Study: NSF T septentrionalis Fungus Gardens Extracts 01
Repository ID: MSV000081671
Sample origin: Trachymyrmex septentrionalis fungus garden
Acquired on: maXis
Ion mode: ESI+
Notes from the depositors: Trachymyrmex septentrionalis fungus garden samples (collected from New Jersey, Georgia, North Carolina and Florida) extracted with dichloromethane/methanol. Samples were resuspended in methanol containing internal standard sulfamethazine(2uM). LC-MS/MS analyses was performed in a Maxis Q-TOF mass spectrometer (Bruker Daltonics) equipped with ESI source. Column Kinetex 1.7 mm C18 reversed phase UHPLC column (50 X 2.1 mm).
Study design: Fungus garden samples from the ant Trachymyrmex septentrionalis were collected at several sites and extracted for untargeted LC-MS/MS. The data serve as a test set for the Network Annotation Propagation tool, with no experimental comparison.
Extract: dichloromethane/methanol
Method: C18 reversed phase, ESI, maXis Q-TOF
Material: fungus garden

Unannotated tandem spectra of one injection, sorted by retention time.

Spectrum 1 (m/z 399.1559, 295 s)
(377.037 33) | (369.022 24) | (337.010 27) | (321.038 28) | (308.895 40) | (308.050 60) | (302.050 41) | (301.051 108) | (300.052 206) | (291.045 38) | (288.905 51) | (286.968 40) | (286.102 48) | (285.098 46) | (269.187 45) | (267.960 38) | (267.091 42) | (256.947 46) | (251.122 56) | (248.957 53) | (243.114 28) | (233.176 259) | (232.269 43) | (232.169 999) | (219.181 35) | (214.162 33) | (191.061 38)

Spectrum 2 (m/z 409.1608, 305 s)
(409.158 999) | (407.203 82) | (390.229 102) | (374.073 65) | (371.219 82) | (339.220 110) | (326.995 114) | (319.326 110) | (294.895 73) | (285.095 70) | (257.150 73) | (243.070 118) | (237.098 113) | (215.081 86) | (184.086 109)

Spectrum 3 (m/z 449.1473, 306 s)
(395.081 80) | (394.089 56) | (393.085 465) | (391.740 126) | (385.215 78) | (380.915 40) | (377.273 78) | (368.011 92) | (351.082 87) | (339.043 73) | (338.021 152) | (337.847 30) | (337.020 999) | (331.302 122) | (301.138 45) | (289.176 81) | (266.944 97) | (264.950 123) | (263.711 53) | (227.044 98) | (207.083 64) | (164.986 40)

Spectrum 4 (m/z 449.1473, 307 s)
(447.290 53) | (438.849 63) | (426.031 58) | (418.132 52) | (407.042 56) | (404.119 71) | (399.198 92) | (394.076 78) | (393.095 313) | (385.058 63) | (381.046 76) | (362.168 62) | (345.904 62) | (345.087 65) | (339.210 59) | (338.028 182) | (337.026 999) | (325.899 111) | (317.151 87) | (310.959 76) | (307.012 61) | (291.086 95) | (279.996 89) | (267.080 135) | (261.028 65) | (227.040 86) | (204.110 57) | (192.912 62)

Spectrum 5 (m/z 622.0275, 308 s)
(620.341 520) | (615.314 604) | (612.298 631) | (601.869 479) | (585.126 458) | (583.089 451) | (569.309 507) | (540.005 534) | (495.117 562) | (494.310 444) | (485.003 437) | (477.987 555) | (476.156 444) | (472.956 451) | (457.181 576) | (453.221 999) | (452.034 604) | (438.983 548) | (431.043 597) | (410.843 631) | (396.940 451) | (356.965 569) | (337.104 943) | (334.823 507) | (309.225 500) | (291.949 451) | (284.117 687) | (252.159 833)

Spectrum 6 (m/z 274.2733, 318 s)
(274.276 999) | (269.156 21) | (266.966 8) | (260.869 14) | (257.265 77) | (256.265 275) | (255.260 19) | (241.237 29) | (240.225 15) | (230.250 40) | (228.228 13) | (214.030 15) | (184.822 8)

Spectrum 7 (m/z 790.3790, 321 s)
(409.161 629) | (404.205 29) | (389.186 26) | (388.183 136) | (387.179 999) | (286.094 49) | (281.101 34) | (268.125 54) | (267.123 420) | (263.089 24)

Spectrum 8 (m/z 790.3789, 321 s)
(410.169 49) | (409.160 999) | (389.185 41) | (388.184 201) | (387.179 919) | (370.172 28) | (369.167 30) | (281.101 57) | (267.124 379) | (233.072 20)

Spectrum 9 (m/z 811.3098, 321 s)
(439.089 20) | (432.531 21) | (427.133 76) | (426.138 209) | (425.136 999) | (410.162 24) | (409.162 100)

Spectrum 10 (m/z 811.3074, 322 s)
(808.005 21) | (779.076 20) | (717.997 21) | (668.008 21) | (559.610 23) | (551.598 24) | (428.135 39) | (427.141 119) | (426.138 224) | (425.136 999) | (410.160 21) | (409.161 132) | (375.201 22)

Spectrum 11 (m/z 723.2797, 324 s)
(684.886 125) | (676.334 142) | (669.430 230) | (667.152 144) | (657.976 127) | (656.766 144) | (621.144 121) | (611.941 152) | (596.340 248) | (588.785 144) | (588.474 144) | (564.042 142) | (528.853 129) | (516.882 205) | (503.251 191) | (496.826 162) | (487.003 129) | (476.904 180) | (469.224 197) | (463.132 144) | (427.072 154) | (414.001 185) | (409.158 999) | (387.179 115) | (346.938 144) | (337.136 133) | (285.102 144) | (283.168 201)

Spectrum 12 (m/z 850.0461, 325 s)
(808.000 999) | (807.731 124) | (776.417 96) | (770.682 129) | (758.987 113) | (711.107 114) | (688.782 94) | (677.298 122) | (633.758 149) | (623.416 185) | (606.034 203) | (587.385 176) | (576.540 107) | (546.053 129) | (524.853 196) | (517.247 120) | (500.243 113) | (499.191 156) | (498.731 82) | (488.105 124) | (471.072 131) | (449.885 89) | (409.163 142) | (368.197 147) | (357.119 164) | (352.024 85) | (298.104 116) | (214.854 171)

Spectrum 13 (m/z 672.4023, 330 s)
(672.412 166) | (669.354 182) | (630.417 134) | (629.416 612) | (628.407 999) | (611.404 126) | (610.403 226) | (548.061 142) | (524.158 172) | (501.267 144) | (465.976 174) | (431.104 174) | (423.064 128) | (413.260 155) | (412.958 193) | (409.150 144) | (361.228 153) | (334.813 170) | (245.096 138) | (244.114 144) | (231.096 157) | (230.098 308) | (230.072 145) | (229.085 427) | (228.072 186) | (187.093 166) | (186.098 214) | (185.096 176)

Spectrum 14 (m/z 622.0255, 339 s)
(622.023 999) | (569.942 154) | (540.007 250) | (515.874 123) | (479.017 112) | (477.988 109) | (476.989 110) | (473.056 104) | (468.878 121) | (414.165 115) | (407.068 120) | (393.971 109) | (387.157 90) | (371.169 87) | (358.018 107) | (353.959 107) | (346.995 112) | (342.247 92) | (336.078 165) | (335.084 129) | (287.196 115) | (280.850 130) | (279.885 87) | (275.178 93) | (268.165 92) | (259.922 182) | (245.154 92) | (185.135 118)

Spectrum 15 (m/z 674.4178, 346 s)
(672.334 114) | (633.481 102) | (622.412 119) | (618.963 100) | (575.509 156) | (557.589 104) | (554.303 123) | (525.242 118) | (481.016 137) | (467.380 118) | (450.715 100) | (416.700 138) | (401.032 124) | (394.729 183) | (376.154 97) | (369.057 124) | (352.947 92) | (307.220 102) | (286.137 109) | (269.093 119) | (261.228 131) | (256.945 123) | (246.103 116) | (246.084 116) | (245.083 999) | (201.094 328) | (187.012 99) | (177.126 152)

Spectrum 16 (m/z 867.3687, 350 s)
(867.368 50) | (807.346 52) | (748.320 36) | (747.293 34) | (735.791 34) | (727.096 31) | (714.919 43) | (667.859 32) | (666.771 30) | (649.009 42) | (647.003 35) | (641.992 42) | (639.632 31) | (513.103 49) | (470.982 32) | (455.165 79) | (454.169 475) | (453.168 999) | (452.209 33) | (438.197 69) | (437.188 104) | (422.925 34) | (415.200 51) | (405.202 30) | (391.294 36) | (384.145 33) | (375.759 41) | (184.171 38)

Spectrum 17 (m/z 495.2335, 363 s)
(495.229 999) | (477.252 107) | (475.107 57) | (460.193 34) | (449.005 39) | (433.319 52) | (427.175 72) | (410.166 105) | (409.172 160) | (375.171 118) | (371.126 70) | (330.186 86) | (296.849 66) | (280.854 84) | (267.142 65) | (249.071 60) | (248.959 77) | (240.105 76) | (218.944 70)

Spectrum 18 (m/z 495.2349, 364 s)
(495.235 999) | (493.342 85) | (493.262 92) | (475.061 90) | (440.299 81) | (434.147 71) | (434.074 68) | (423.107 67) | (410.161 103) | (409.161 67) | (407.162 87) | (376.170 66) | (375.210 63) | (363.829 54) | (337.103 118) | (327.048 116) | (324.011 128) | (321.165 68) | (297.998 50) | (296.848 125) | (286.937 101) | (281.929 72) | (229.112 102)

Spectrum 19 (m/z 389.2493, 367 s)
(389.251 999) | (371.207 52) | (355.205 44) | (326.901 47) | (317.968 91) | (311.194 43) | (307.157 55) | (296.871 101) | (296.294 43) | (286.111 59) | (274.948 91) | (254.980 51) | (249.111 56) | (238.023 75) | (232.876 70) | (230.878 40) | (227.136 53) | (215.122 35) | (199.147 33) | (182.034 68)

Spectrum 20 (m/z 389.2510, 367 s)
(389.250 999) | (373.233 89) | (359.244 79) | (340.222 83) | (326.300 115) | (319.848 31) | (309.843 60) | (306.952 131) | (306.208 63) | (299.124 101) | (266.063 55) | (262.067 39) | (237.113 75) | (227.126 113) | (215.123 54)

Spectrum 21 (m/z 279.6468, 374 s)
(272.998 329) | (263.145 346) | (257.141 541) | (240.269 385) | (240.095 999) | (236.168 547) | (228.981 346) | (223.167 435) | (220.175 642) | (219.056 246) | (215.056 173) | (206.832 307) | (184.078 965) | (182.023 324) | (181.021 547) | (173.064 686)

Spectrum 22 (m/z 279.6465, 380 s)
(264.982 315) | (264.099 160) | (252.035 481) | (244.030 192) | (241.105 577) | (240.998 299) | (240.097 855) | (240.036 347) | (233.135 299) | (228.976 695) | (218.973 358) | (210.967 374) | (203.000 358) | (196.061 577) | (192.961 401) | (184.071 999) | (181.054 401) | (181.026 443) | (180.951 310)

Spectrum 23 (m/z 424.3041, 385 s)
(424.307 999) | (422.299 54) | (421.365 70) | (408.311 46) | (405.161 29) | (392.316 53) | (390.076 33) | (368.203 67) | (367.242 70) | (364.193 41) | (352.231 77) | (339.207 81) | (336.024 105) | (289.185 48) | (274.161 53) | (266.074 58) | (265.047 78) | (251.984 76) | (236.124 66) | (228.132 56) | (183.108 64)

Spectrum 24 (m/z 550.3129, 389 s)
(497.073 30) | (491.137 35) | (489.150 32) | (449.968 27) | (449.203 42) | (426.318 31) | (404.055 33) | (397.234 24) | (379.309 24) | (378.297 145) | (373.216 44) | (371.208 29) | (369.170 27) | (344.943 42) | (340.275 25) | (338.277 350) | (337.325 27) | (337.271 999) | (314.070 25) | (313.992 39) | (310.951 28) | (303.071 33) | (299.167 28) | (284.111 24) | (279.098 39) | (212.061 29) | (210.053 37) | (187.155 46)

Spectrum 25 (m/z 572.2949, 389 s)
(525.157 116) | (493.513 137) | (464.405 170) | (459.233 231) | (458.240 172) | (457.234 999) | (442.280 101) | (440.214 198) | (439.229 174) | (439.069 205) | (431.171 181) | (405.137 104) | (385.055 141) | (377.253 99) | (362.049 125) | (359.264 127) | (359.090 141) | (353.959 120) | (338.308 169) | (338.277 109) | (337.272 269) | (332.066 209) | (320.295 122) | (312.224 123) | (293.009 118) | (236.025 142) | (218.015 127) | (195.003 165)

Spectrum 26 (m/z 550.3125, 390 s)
(550.305 52) | (547.390 63) | (527.164 50) | (519.177 56) | (517.268 46) | (496.334 47) | (493.263 51) | (489.158 151) | (473.189 44) | (468.203 77) | (467.195 46) | (453.010 44) | (428.872 41) | (385.010 43) | (378.293 114) | (341.119 53) | (339.276 128) | (338.276 305) | (337.274 999) | (323.132 41) | (323.044 60) | (318.873 44) | (294.060 63) | (245.225 88) | (244.075 70) | (243.191 59) | (235.171 62) | (214.049 63)

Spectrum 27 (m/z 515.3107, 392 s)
(497.291 26) | (496.341 37) | (486.275 39) | (479.128 43) | (478.334 83) | (478.259 50) | (471.132 29) | (467.210 28) | (460.258 88) | (459.245 999) | (450.207 30) | (449.196 77) | (445.291 31) | (437.191 73) | (431.295 29) | (415.268 48) | (390.288 43) | (382.030 29) | (364.016 29) | (359.182 29) | (346.078 49) | (345.148 41) | (314.278 74) | (313.273 111) | (244.030 37) | (226.126 38) | (191.006 28) | (184.077 28)

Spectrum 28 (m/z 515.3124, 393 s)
(513.305 96) | (513.269 71) | (513.164 63) | (478.336 136) | (472.964 88) | (459.495 129) | (459.443 119) | (459.249 999) | (458.979 88) | (433.131 99) | (432.999 83) | (430.271 65) | (416.056 86) | (395.486 81) | (384.186 117) | (379.136 75) | (376.315 75) | (338.118 117) | (330.914 76) | (318.145 84) | (314.278 120) | (313.269 94) | (290.285 83) | (278.008 158) | (273.000 78) | (261.181 71) | (236.984 80) | (230.917 151)

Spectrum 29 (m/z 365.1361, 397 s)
(363.183 252) | (362.198 390) | (352.320 243) | (347.149 999) | (329.133 290) | (327.191 385) | (311.135 628) | (304.217 257) | (281.098 252) | (280.082 361) | (250.883 300) | (234.110 328)

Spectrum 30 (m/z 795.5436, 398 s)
(795.542 999) | (775.364 47) | (757.007 39) | (740.235 44) | (709.014 56) | (708.430 39) | (681.330 55) | (669.008 67) | (657.350 39) | (640.944 50) | (603.022 45) | (591.684 40) | (579.230 43) | (570.276 40) | (543.244 41) | (506.354 42) | (500.263 56) | (486.972 74) | (484.197 43) | (422.863 43) | (376.245 76) | (347.225 50) | (340.168 41) | (291.222 71) | (255.114 49) | (242.137 58) | (232.066 43) | (176.136 56)

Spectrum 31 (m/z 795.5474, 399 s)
(795.545 999) | (755.443 74) | (755.194 77) | (741.346 122) | (698.929 105) | (675.365 91) | (662.086 139) | (636.701 172) | (597.104 103) | (561.031 74) | (543.322 82) | (484.762 95) | (479.214 92) | (459.296 83) | (453.766 82) | (443.037 85) | (439.034 94) | (416.262 78) | (385.204 98) | (375.172 135) | (352.254 83) | (339.155 90) | (305.248 104) | (292.069 95) | (264.271 90) | (239.082 81) | (237.123 94) | (173.129 117)

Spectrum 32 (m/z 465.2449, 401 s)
(465.248 999) | (446.149 111) | (429.029 63) | (389.215 127) | (386.289 113) | (385.292 708) | (376.779 105) | (370.198 184) | (369.157 211) | (356.060 199) | (340.055 157) | (339.052 132) | (337.225 107) | (310.295 54) | (308.071 123) | (306.053 194) | (284.060 67) | (280.218 159) | (271.101 140) | (231.117 169) | (220.062 79) | (175.034 155)

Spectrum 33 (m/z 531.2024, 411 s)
(531.202 999) | (528.291 121) | (521.018 64) | (508.304 62) | (497.231 109) | (496.226 307) | (495.227 860) | (475.111 81) | (451.334 112) | (413.148 527) | (370.242 103) | (370.026 64) | (358.838 62) | (342.136 98) | (340.262 82) | (340.218 75) | (324.232 131) | (307.195 104) | (303.111 133) | (301.158 65) | (288.093 57) | (286.098 65) | (285.104 581) | (271.214 77) | (251.145 59) | (230.884 55) | (223.113 96) | (185.014 159)

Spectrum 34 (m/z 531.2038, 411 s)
(531.204 999) | (516.116 78) | (496.230 190) | (495.225 633) | (493.307 93) | (486.303 104) | (474.285 96) | (473.261 68) | (451.325 290) | (431.159 87) | (431.121 79) | (414.183 90) | (413.147 187) | (401.129 75) | (391.127 96) | (370.236 88) | (369.190 82) | (357.269 99) | (351.054 110) | (337.204 75) | (324.228 110) | (322.209 64) | (303.113 183) | (303.070 73) | (285.104 127) | (267.087 206) | (259.119 71) | (199.126 93)

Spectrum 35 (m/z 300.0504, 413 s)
(257.265 586) | (255.071 706) | (252.971 482) | (237.044 500) | (217.055 568) | (166.871 577) | (165.974 999)

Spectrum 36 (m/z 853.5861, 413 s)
(853.585 999) | (808.008 247) | (807.077 80) | (789.394 66) | (737.916 64) | (734.859 61) | (673.359 114) | (669.363 116) | (623.373 91) | (576.497 72) | (571.096 74) | (568.945 62) | (510.263 63) | (494.657 95) | (479.271 145) | (463.166 70) | (444.824 92) | (394.328 62) | (391.269 77) | (390.736 94) | (358.806 82) | (302.153 87) | (293.139 81) | (283.017 179) | (277.951 77) | (271.255 129) | (263.232 63) | (239.174 78)

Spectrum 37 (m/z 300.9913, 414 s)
(300.990 999) | (270.006 23) | (269.019 34) | (268.998 20) | (268.016 81) | (267.003 62) | (257.013 44) | (245.150 18) | (240.857 28) | (229.024 28) | (226.036 28) | (225.049 32) | (199.945 27) | (188.821 21) | (179.083 27) | (170.076 39) | (165.978 156)

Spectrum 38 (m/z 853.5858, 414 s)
(853.583 999) | (851.413 39) | (850.519 41) | (831.535 39) | (812.422 36) | (808.020 64) | (806.466 39) | (799.459 39) | (798.485 40) | (796.414 39) | (772.379 38) | (748.020 37) | (740.902 69) | (730.089 36) | (659.043 42) | (638.857 45) | (599.081 38) | (569.142 44) | (565.200 36) | (528.674 44) | (509.285 36) | (479.203 35) | (430.179 49) | (430.014 41) | (413.041 39) | (392.194 38) | (339.283 55) | (188.111 56)

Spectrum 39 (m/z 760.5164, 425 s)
(721.521 63) | (717.436 80) | (695.064 109) | (672.289 87) | (654.309 89) | (577.505 188) | (576.495 449) | (575.507 999) | (573.477 70) | (573.279 86) | (504.261 70) | (476.993 65) | (461.055 102) | (418.783 64) | (411.120 89) | (404.839 85) | (397.161 89) | (379.333 82) | (379.226 105) | (374.192 126) | (353.200 69) | (350.272 125) | (314.272 85) | (280.259 67) | (239.240 117) | (206.194 74) | (185.082 74) | (184.073 837)

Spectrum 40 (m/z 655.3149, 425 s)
(655.307 211) | (653.360 186) | (651.483 86) | (610.443 141) | (599.240 241) | (575.031 111) | (564.781 144) | (557.182 111) | (553.009 89) | (543.186 999) | (538.121 94) | (502.337 127) | (483.161 120) | (478.167 156) | (456.172 161) | (369.184 392) | (359.226 185) | (351.197 91) | (333.140 108) | (322.193 135) | (319.225 127) | (313.122 397) | (275.061 120) | (258.072 124) | (243.074 91) | (231.132 109) | (222.042 158) | (181.025 242)

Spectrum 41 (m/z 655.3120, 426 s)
(653.152 151) | (645.345 133) | (599.529 115) | (599.300 172) | (599.251 420) | (587.364 103) | (546.213 129) | (544.194 232) | (543.188 999) | (516.204 136) | (511.054 104) | (494.838 96) | (471.375 98) | (463.494 123) | (437.309 144) | (369.187 483) | (368.258 104) | (326.208 114) | (314.121 259) | (313.271 164) | (286.980 107) | (284.827 92) | (274.144 134) | (262.991 114) | (231.086 101) | (230.103 106) | (181.047 185) | (175.014 159)

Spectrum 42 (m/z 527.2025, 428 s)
(527.201 999) | (480.432 70) | (467.290 37) | (465.319 96) | (448.079 79) | (444.978 78) | (443.350 133) | (438.149 88) | (435.223 55) | (420.974 63) | (407.146 71) | (391.181 88) | (391.142 70) | (383.120 63) | (381.283 50) | (374.121 76) | (365.164 83) | (349.981 96) | (342.311 138) | (288.878 60) | (285.120 110) | (281.118 104) | (279.105 143) | (262.993 91) | (184.070 470)

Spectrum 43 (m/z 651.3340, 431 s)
(651.336 999) | (649.460 81) | (649.404 84) | (636.207 30) | (613.372 30) | (605.409 29) | (586.759 40) | (574.971 42) | (549.002 50) | (541.016 29) | (534.249 42) | (484.804 52) | (480.263 48) | (448.176 106) | (440.348 38) | (434.114 52) | (432.263 60) | (382.210 47) | (371.771 20) | (356.202 28) | (354.279 62) | (354.103 48) | (345.201 56) | (338.012 25) | (321.234 53) | (319.228 49) | (317.181 33) | (180.173 40)

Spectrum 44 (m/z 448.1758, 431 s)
(448.173 999) | (428.343 49) | (423.212 93) | (411.156 62) | (406.204 92) | (404.188 244) | (379.200 69) | (373.993 64) | (364.182 69) | (362.069 49) | (333.179 69) | (330.250 85) | (311.236 103) | (310.951 55) | (284.067 54) | (256.216 111) | (251.161 107) | (247.242 65) | (245.209 61) | (240.189 72) | (232.035 63) | (227.171 50) | (213.157 50) | (213.086 61) | (192.234 53) | (191.105 60) | (178.126 63) | (175.143 77)

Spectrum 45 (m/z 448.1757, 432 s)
(448.176 999) | (411.156 65) | (407.192 61) | (406.177 55) | (405.191 168) | (404.186 623) | (394.199 45) | (393.337 41) | (393.192 62) | (391.343 61) | (376.190 41) | (358.325 33) | (358.205 41) | (357.171 45) | (335.263 45) | (331.166 54) | (318.245 54) | (301.182 39) | (287.216 52) | (287.193 37) | (280.212 51) | (278.071 36) | (273.260 49) | (267.121 54) | (232.039 77) | (227.149 46) | (192.106 35) | (190.033 62)

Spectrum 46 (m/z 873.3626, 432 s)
(450.175 85) | (449.181 283) | (448.175 999) | (406.186 20) | (405.189 47) | (404.185 172)

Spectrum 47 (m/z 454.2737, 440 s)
(420.679 60) | (418.182 106) | (411.079 53) | (410.269 120) | (397.065 108) | (381.122 89) | (371.202 123) | (362.800 191) | (361.216 85) | (344.202 102) | (343.201 79) | (294.055 131) | (284.291 44) | (258.087 135) | (240.150 379) | (239.140 999) | (216.995 166) | (183.106 131) | (172.115 130)

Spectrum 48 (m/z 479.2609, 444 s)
(479.261 489) | (433.274 44) | (392.862 44) | (385.239 47) | (369.130 77) | (368.136 98) | (367.137 445) | (366.126 131) | (352.148 86) | (351.154 256) | (350.153 999) | (320.181 65) | (319.167 112) | (318.161 261) | (317.154 173) | (301.157 202) | (296.176 54) | (263.126 246) | (255.019 45) | (254.006 58) | (206.040 167) | (205.030 189) | (190.059 97) | (189.084 52) | (189.051 662) | (184.086 55) | (183.110 45) | (183.083 75)

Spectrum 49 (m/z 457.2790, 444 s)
(341.160 22) | (297.172 29) | (296.174 239) | (295.171 999) | (279.155 27) | (278.163 203) | (277.162 762) | (253.186 21) | (251.083 21) | (243.165 23) | (239.139 47) | (187.112 26) | (183.045 55) | (179.051 131) | (167.058 36)

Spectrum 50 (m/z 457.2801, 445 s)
(297.171 51) | (296.174 182) | (295.172 999) | (279.162 63) | (278.166 203) | (277.161 711) | (229.159 34) | (217.160 28) | (201.130 22) | (187.111 21) | (180.057 31) | (179.053 119) | (173.097 28) | (165.036 30)

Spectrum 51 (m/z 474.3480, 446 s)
(474.344 75) | (469.376 34) | (437.117 32) | (410.187 77) | (392.050 38) | (370.159 28) | (363.162 49) | (349.123 54) | (342.072 37) | (340.127 33) | (339.200 45) | (304.236 48) | (298.818 37) | (297.169 32) | (296.170 120) | (295.172 999) | (279.233 52) | (278.172 160) | (277.165 576) | (251.959 107) | (237.004 26) | (229.158 95) | (214.068 53) | (212.165 49) | (209.046 64) | (180.059 39) | (173.143 66) | (170.910 37)
